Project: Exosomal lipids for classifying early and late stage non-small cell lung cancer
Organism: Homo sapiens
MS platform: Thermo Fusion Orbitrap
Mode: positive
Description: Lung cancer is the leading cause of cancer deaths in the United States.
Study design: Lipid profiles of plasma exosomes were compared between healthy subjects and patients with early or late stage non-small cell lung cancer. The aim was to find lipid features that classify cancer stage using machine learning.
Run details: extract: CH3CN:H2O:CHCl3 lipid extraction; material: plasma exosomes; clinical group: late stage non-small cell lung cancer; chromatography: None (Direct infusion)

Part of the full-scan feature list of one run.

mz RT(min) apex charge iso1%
648.467 1.09 2.5e5 - -
354.337 1.09 2.5e5 - -
430.265 1.09 2.5e5 - -
1054.297 1.09 2.4e5 1 65
560.416 1.09 2.4e5 - -
524.577 1.09 2.2e5 - -
666.434 1.09 2.2e5 - -
736.520 1.09 2.0e5 - -
538.539 1.09 2.0e5 - -
566.623 1.09 2.0e5 - -
562.343 1.09 2.0e5 - -
538.431 1.09 2.0e5 - -
980.278 1.09 1.9e5 - -
636.640 1.09 1.9e5 - -
600.468 1.09 1.7e5 - -
556.442 1.09 1.6e5 - -
530.369 1.09 1.5e5 - -
578.514 1.18 1.2e6 - -
702.651 1.18 7.3e5 - -
244.191 1.18 6.9e5 - -
336.326 1.18 5.8e5 - -
249.185 1.18 2.9e5 - -
270.206 1.18 2.1e5 - -
312.326 1.18 2.1e5 - -
433.331 1.18 1.8e5 - -
850.777 1.18 1.7e5 - -
590.598 1.18 1.5e5 - -
761.588 1.26 1.3e6 - -
432.238 1.26 1.2e6 - -
718.646 1.26 7.7e5 - -
806.570 1.26 6.5e5 - -
340.357 1.26 5.3e5 - -
881.756 1.26 4.9e5 - -
907.772 1.26 3.2e5 - -
834.601 1.26 2.8e5 - -
697.658 1.26 2.8e5 - -
723.661 1.26 2.1e5 - -
474.233 1.26 2.0e5 - -
906.840 1.26 1.8e5 - -
188.128 1.26 1.7e5 - -
269.267 1.26 1.5e5 - -
1202.334 1.26 1.4e5 - -
822.754 1.35 4.7e5 - -
879.820 1.35 4.6e5 - -
781.554 1.35 3.3e5 - -
647.459 1.35 2.6e5 - -
836.616 1.35 1.8e5 - -
1022.770 1.35 1.6e5 - -
933.729 1.35 1.5e5 - -
664.603 1.35 1.4e5 - -
694.465 1.35 1.4e5 - -
750.558 1.44 1.1e6 1 47
766.580 1.44 3.1e5 - -
723.601 1.44 2.7e5 1 47
551.632 1.44 2.6e5 - -
670.468 1.44 1.4e5 - -
360.324 1.53 4.1e6 1 23
671.574 1.53 1.1e6 - -
685.436 1.53 1.1e6 1 46
430.244 1.53 6.8e5 - -
228.196 1.53 4.8e5 - -
337.235 1.53 4.6e5 - -
695.574 1.53 3.1e5 1 64
609.325 1.53 2.6e5 - -
788.724 1.53 1.5e5 - -
408.308 1.62 9.8e5 - -
719.649 1.62 4.0e5 - -
882.569 1.62 2.1e5 - -
1129.315 1.62 1.3e5 - -
202.180 1.71 1.1e6 - -
755.620 1.71 6.9e5 - -
907.772 1.71 4.0e5 - -
882.760 1.71 3.9e5 1 39
714.425 1.71 2.6e5 - -
1008.908 1.71 1.8e5 - -
683.657 1.71 1.8e5 - -
901.725 1.80 4.3e5 - -
524.371 1.80 2.8e5 - -
766.580 1.80 2.2e5 - -
653.418 1.80 2.1e5 - -
438.197 1.80 1.8e5 - -
583.377 1.80 1.2e5 - -
371.101 1.89 1.0e6 1 26
808.585 1.89 7.3e5 - -
442.290 1.89 3.8e5 - -
855.741 1.89 3.0e5 - -
906.847 1.89 2.2e5 - -
864.801 1.89 2.0e5 - -
683.491 1.89 1.9e5 - -
259.190 1.89 1.7e5 - -
814.688 1.89 1.7e5 - -
893.742 1.89 1.5e5 - -
298.274 1.89 1.2e5 - -
883.772 1.98 2.0e5 - -
252.159 1.98 1.3e5 - -
261.185 2.07 1.5e5 - -
812.608 2.16 3.0e5 - -
362.759 2.16 1.7e5 - -
537.165 2.16 1.4e5 - -
271.274 2.25 5.9e5 - -
260.258 2.25 1.9e5 - -
862.684 2.25 1.6e5 - -
469.444 2.25 1.5e5 - -
242.248 2.25 1.5e5 - -
903.741 2.34 5.6e5 - -
787.669 2.34 2.9e5 - -
853.805 2.34 2.1e5 - -
258.243 2.34 1.9e5 - -
225.149 2.34 1.6e5 - -
566.889 2.34 1.5e5 - -
229.272 2.34 1.5e5 - -
809.588 2.43 3.9e5 - -
900.792 2.43 3.7e5 - -
243.183 2.43 3.3e5 - -
673.589 2.43 2.0e5 - -
379.282 2.43 1.6e5 - -
624.423 2.43 1.5e5 - -
459.280 2.43 1.4e5 - -
299.306 2.52 3.3e5 - -
862.786 2.52 2.2e5 - -
433.331 2.52 1.6e5 - -
342.212 2.52 1.6e5 - -
602.375 2.52 1.6e5 - -
345.231 2.61 4.9e5 - -
907.772 2.61 4.7e5 - -
384.223 2.61 4.1e5 - -
1057.915 2.61 2.4e5 - -
377.266 2.61 1.7e5 - -
926.817 2.61 1.6e5 - -
687.548 2.70 2.6e5 - -
766.580 2.70 2.4e5 - -
551.381 2.70 2.1e5 - -
388.342 2.70 1.4e5 - -
825.694 2.70 1.4e5 - -
583.470 2.79 7.7e5 - -
462.147 2.79 6.1e5 - -
437.193 2.79 5.6e5 - -
536.165 2.79 4.3e5 - -
520.340 2.79 4.1e5 - -
904.744 2.79 3.4e5 - -
652.499 2.79 2.3e5 - -
610.184 2.79 2.3e5 - -
520.421 2.79 2.0e5 - -
522.355 2.79 1.9e5 - -
497.343 2.79 1.8e5 - -
424.282 2.79 1.8e5 - -
925.804 2.79 1.5e5 - -
780.459 2.79 1.5e5 - -
476.395 2.79 1.4e5 - -
570.457 2.88 3.1e5 - -
804.551 2.88 3.1e5 - -
608.473 2.88 2.8e5 - -
699.603 2.88 2.6e5 - -
696.526 2.88 2.3e5 - -
522.452 2.88 2.0e5 - -
565.502 2.88 2.0e5 - -
793.711 2.88 1.6e5 - -
599.444 2.88 1.5e5 - -
430.914 2.88 1.5e5 - -
1194.817 2.88 1.5e5 - -
514.322 2.88 1.5e5 - -
698.541 2.88 1.4e5 - -
905.836 2.97 6.3e5 - -
541.429 2.97 2.9e5 - -
856.744 2.97 2.1e5 - -
367.196 2.97 2.0e5 - -
883.771 2.97 1.9e5 - -
835.604 2.97 1.8e5 - -
203.107 2.97 1.8e5 - -
558.348 2.97 1.7e5 - -
921.731 2.97 1.3e5 - -
786.601 3.06 5.6e6 - -
761.588 3.06 1.3e6 - -
807.573 3.06 3.4e5 - -
467.244 3.06 1.7e5 - -
585.449 3.06 1.4e5 - -
877.726 3.15 5.4e5 1 69
611.501 3.15 1.8e5 - -
482.324 3.15 1.8e5 - -
983.875 3.24 7.7e5 - -
409.312 3.24 2.4e5 - -
734.569 3.24 2.4e5 - -
463.146 3.24 1.9e5 - -
895.715 3.24 1.8e5 - -
654.515 3.24 1.7e5 - -
624.423 3.24 1.6e5 - -
529.414 3.24 1.6e5 - -
660.489 3.24 1.4e5 - -
811.669 3.24 1.4e5 - -
647.459 3.24 1.2e5 - -
754.617 3.33 3.5e6 - -
529.399 3.33 1.6e6 1 29
760.577 3.33 8.0e5 - -
881.757 3.33 6.9e5 - -
738.647 3.33 4.2e5 - -
502.316 3.33 3.1e5 - -
756.554 3.33 2.5e5 - -
902.729 3.33 2.5e5 - -
704.629 3.33 1.5e5 - -
783.573 3.42 1.6e6 - -
785.588 3.42 1.3e6 - -
441.788 3.42 8.0e5 - -
879.741 3.42 7.8e5 - -
703.575 3.42 6.9e5 - -
328.357 3.42 3.0e5 - -
789.620 3.42 3.0e5 - -
498.804 3.42 2.7e5 - -
230.248 3.42 2.7e5 - -
504.328 3.42 1.6e5 - -
811.604 3.51 1.2e6 - -
752.607 3.51 5.7e5 - -
906.760 3.51 4.0e5 - -
762.592 3.51 3.0e5 - -
300.700 3.51 2.4e5 - -
985.881 3.51 1.8e5 - -
717.614 3.51 1.6e5 - -
441.413 3.60 2.4e5 - -
732.554 3.60 1.7e5 - -
474.233 3.60 1.6e5 - -
784.576 3.68 3.5e5 - -
355.070 3.68 3.4e5 - -
704.578 3.68 3.0e5 - -
681.637 3.68 2.9e5 - -
388.128 3.68 2.2e5 - -
815.700 3.68 2.1e5 - -
229.272 3.68 1.6e5 - -
810.601 3.77 2.4e6 - -
445.120 3.77 3.1e5 - -
373.098 3.77 1.8e5 - -
167.070 3.77 1.4e5 - -
758.569 3.86 8.7e6 1 45
753.613 3.86 7.8e6 - -
279.093 3.86 8.3e5 - -
812.616 3.86 8.2e5 1 52
682.654 3.86 7.1e5 - -
665.461 3.86 5.2e5 - -
537.535 3.86 4.2e5 - -
440.358 3.86 3.7e5 - -
852.801 3.86 3.6e5 - -
651.434 3.86 2.2e5 - -
739.650 3.86 2.2e5 - -
785.653 3.86 2.0e5 - -
674.672 3.86 1.6e5 - -
433.331 3.86 1.5e5 - -
782.569 3.95 3.5e6 - -
787.604 3.95 2.7e6 1 24
784.585 3.95 2.6e6 - -
300.326 3.95 8.2e5 - -
680.634 3.95 7.0e5 - -
496.340 3.95 6.9e5 - -
788.608 3.95 6.3e5 - -
568.457 3.95 6.2e5 1 42
652.418 3.95 5.6e5 - -
824.770 3.95 5.1e5 1 62
528.411 3.95 4.7e5 - -
853.726 3.95 4.1e5 1 56
572.437 3.95 4.0e5 - -
813.684 3.95 3.0e5 - -
410.472 3.95 3.0e5 - -
801.552 3.95 2.9e5 - -
786.592 3.95 2.6e5 - -
723.588 3.95 2.6e5 - -
772.585 3.95 2.4e5 - -
299.162 3.95 2.3e5 - -
924.801 3.95 2.2e5 - -
473.286 3.95 1.9e5 - -
900.814 3.95 1.8e5 - -
217.084 3.95 1.6e5 - -
905.757 4.04 6.7e5 - -
820.739 4.04 6.5e5 1 54
672.577 4.04 6.0e5 - -
300.199 4.04 5.7e5 - -
340.348 4.04 5.4e5 - -
484.384 4.04 5.0e5 - -
880.744 4.04 4.7e5 - -
286.310 4.04 4.7e5 - -
818.723 4.04 3.2e5 1 57
792.708 4.04 3.1e5 - -
908.776 4.04 3.0e5 1 71
638.403 4.04 2.5e5 - -
259.167 4.04 2.5e5 - -
585.375 4.04 2.3e5 - -
883.772 4.04 2.1e5 - -
555.364 4.04 2.0e5 - -
163.112 4.04 1.7e5 - -
338.342 4.13 2.1e7 - -
680.480 4.13 1.4e7 1 43
244.263 4.13 1.2e7 1 15
270.279 4.13 9.6e6 1 17
701.619 4.13 9.0e6 1 46
195.102 4.13 8.5e6 1 11
316.212 4.13 6.8e6 1 17
432.280 4.13 6.0e6 - -
286.274 4.13 5.7e6 1 16
476.307 4.13 5.1e6 1 21
663.454 4.13 5.0e6 1 41
666.618 4.13 4.9e6 1 54
874.786 4.13 4.0e6 1 58
344.228 4.13 3.8e6 - -
300.202 4.13 3.4e6 1 12
520.333 4.13 3.4e6 1 23
876.801 4.13 3.1e6 1 63
315.253 4.13 2.9e6 1 18
298.310 4.13 2.9e6 1 19
599.390 4.13 2.8e6 1 28
900.801 4.13 2.8e6 1 62
675.678 4.13 2.8e6 1 45
898.786 4.13 2.6e6 1 61
239.149 4.13 2.4e6 1 10
415.211 4.13 2.4e6 1 23
764.574 4.13 2.3e6 1 54
872.770 4.13 2.2e6 1 57
902.817 4.13 2.2e6 1 58
564.359 4.13 2.0e6 1 30
681.650 4.13 1.8e6 - -
896.770 4.13 1.7e6 1 58
314.305 4.13 1.7e6 1 21
179.107 4.13 1.7e6 - -
256.175 4.13 1.6e6 - -
848.770 4.13 1.6e6 1 60
369.352 4.13 1.6e6 1 31
327.201 4.13 1.6e6 - -
850.786 4.13 1.5e6 1 53
251.201 4.13 1.5e6 1 17
685.624 4.13 1.5e6 1 52
332.279 4.13 1.5e6 1 22
268.263 4.13 1.2e6 1 19
668.634 4.13 1.2e6 1 51
604.354 4.13 1.2e6 - -
228.269 4.13 1.2e6 - -
258.279 4.13 1.1e6 - -
690.618 4.13 1.0e6 1 47
608.385 4.13 1.0e6 - -
272.186 4.13 1.0e6 - -
648.380 4.13 9.4e5 - -
485.359 4.13 9.2e5 1 27
283.175 4.13 9.0e5 - -
540.426 4.13 8.5e5 - -
694.496 4.13 8.2e5 1 50
778.590 4.13 8.2e5 1 61
894.754 4.13 8.0e5 1 69
846.755 4.13 7.8e5 1 57
780.551 4.13 7.6e5 - -
440.410 4.13 7.6e5 - -
713.422 4.13 7.5e5 - -
253.180 4.13 7.3e5 - -
829.798 4.13 7.3e5 1 68
237.148 4.13 7.2e5 - -
775.595 4.13 6.9e5 1 48
870.755 4.13 6.7e5 1 62
200.237 4.13 6.6e5 - -
331.224 4.13 6.6e5 - -
822.754 4.13 6.5e5 1 58
207.174 4.13 6.3e5 - -
665.656 4.13 6.3e5 - -
569.454 4.13 6.3e5 - -
550.629 4.13 6.3e5 - -
269.175 4.13 6.2e5 - -
369.384 4.13 6.2e5 - -
251.164 4.13 6.1e5 - -
277.180 4.13 6.0e5 - -
468.441 4.13 5.9e5 - -
642.618 4.13 5.8e5 1 52
236.177 4.13 5.6e5 - -
333.204 4.13 5.4e5 - -
384.772 4.13 5.2e5 2 44
984.878 4.13 5.2e5 - -
416.228 4.13 5.0e5 - -
460.254 4.13 4.9e5 - -
221.117 4.13 4.9e5 - -
237.185 4.13 4.8e5 - -
173.449 4.13 4.7e5 - -
258.170 4.13 4.5e5 - -
275.162 4.13 4.5e5 - -
360.238 4.13 4.3e5 - -
366.373 4.13 4.3e5 - -
1000.788 4.13 4.2e5 1 73
415.254 4.13 4.1e5 - -
346.222 4.13 4.0e5 - -
796.739 4.13 3.9e5 - -
794.723 4.13 3.9e5 1 53
584.473 4.13 3.8e5 - -
303.193 4.13 3.7e5 - -
225.148 4.13 3.5e5 - -
932.725 4.13 3.4e5 1 92
580.494 4.13 3.4e5 - -
844.739 4.13 3.3e5 - -
386.326 4.13 3.3e5 - -
703.654 4.13 3.2e5 - -
294.206 4.13 3.1e5 - -
417.369 4.13 3.0e5 - -
352.321 4.13 3.0e5 - -
281.175 4.13 2.9e5 - -
256.300 4.13 2.9e5 - -
794.606 4.13 2.9e5 - -
907.713 4.13 2.8e5 - -
834.754 4.13 2.7e5 - -
209.154 4.13 2.7e5 - -
736.543 4.13 2.6e5 - -
386.238 4.13 2.6e5 - -
